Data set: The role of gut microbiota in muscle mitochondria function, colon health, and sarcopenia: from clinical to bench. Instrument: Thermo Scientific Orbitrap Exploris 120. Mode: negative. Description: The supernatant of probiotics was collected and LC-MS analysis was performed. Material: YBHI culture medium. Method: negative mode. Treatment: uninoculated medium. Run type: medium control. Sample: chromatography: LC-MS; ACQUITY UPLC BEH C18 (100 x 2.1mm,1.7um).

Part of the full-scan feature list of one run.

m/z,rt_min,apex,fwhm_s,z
265.0,0.23,7.5e5,6,-
489.3,0.23,4.8e5,3,-
291.1,0.24,2.8e6,3,1
277.0,0.24,1.1e6,3,-
321.2,0.24,1.1e6,2,-
259.0,0.24,8.9e5,3,-
245.0,0.24,6.1e5,3,-
285.1,0.24,4.3e5,2,-
273.0,0.24,4.1e5,3,-
272.0,0.24,4.0e5,2,-
257.0,0.24,3.1e5,4,-
349.2,0.24,2.1e5,4,-
201.0,0.25,3.0e6,3,-
377.1,0.25,2.8e6,3,-
231.0,0.25,2.7e6,3,1
266.2,0.25,2.0e6,3,-
153.0,0.25,1.6e6,3,-
186.0,0.25,1.5e6,3,-
107.1,0.25,9.0e5,3,-
315.0,0.25,8.7e5,3,-
353.2,0.25,8.2e5,2,-
351.1,0.25,8.1e5,3,-
267.1,0.25,6.6e5,3,-
381.2,0.25,4.0e5,3,-
271.0,0.25,2.3e5,5,-
305.0,0.25,1.8e5,4,-
275.0,0.25,1.8e5,5,-
158.9,0.26,2.9e6,3,-
230.0,0.26,2.3e6,3,-
215.0,0.26,2.0e6,4,-
307.1,0.26,1.3e6,3,-
289.0,0.26,9.6e5,3,-
229.0,0.26,9.1e5,3,-
407.2,0.26,8.5e5,2,-
651.4,0.26,5.7e5,2,-
421.2,0.26,5.5e5,3,1
80.0,0.26,5.3e5,5,-
397.2,0.26,4.3e5,3,-
160.9,0.26,3.9e5,3,-
365.2,0.26,3.4e5,4,-
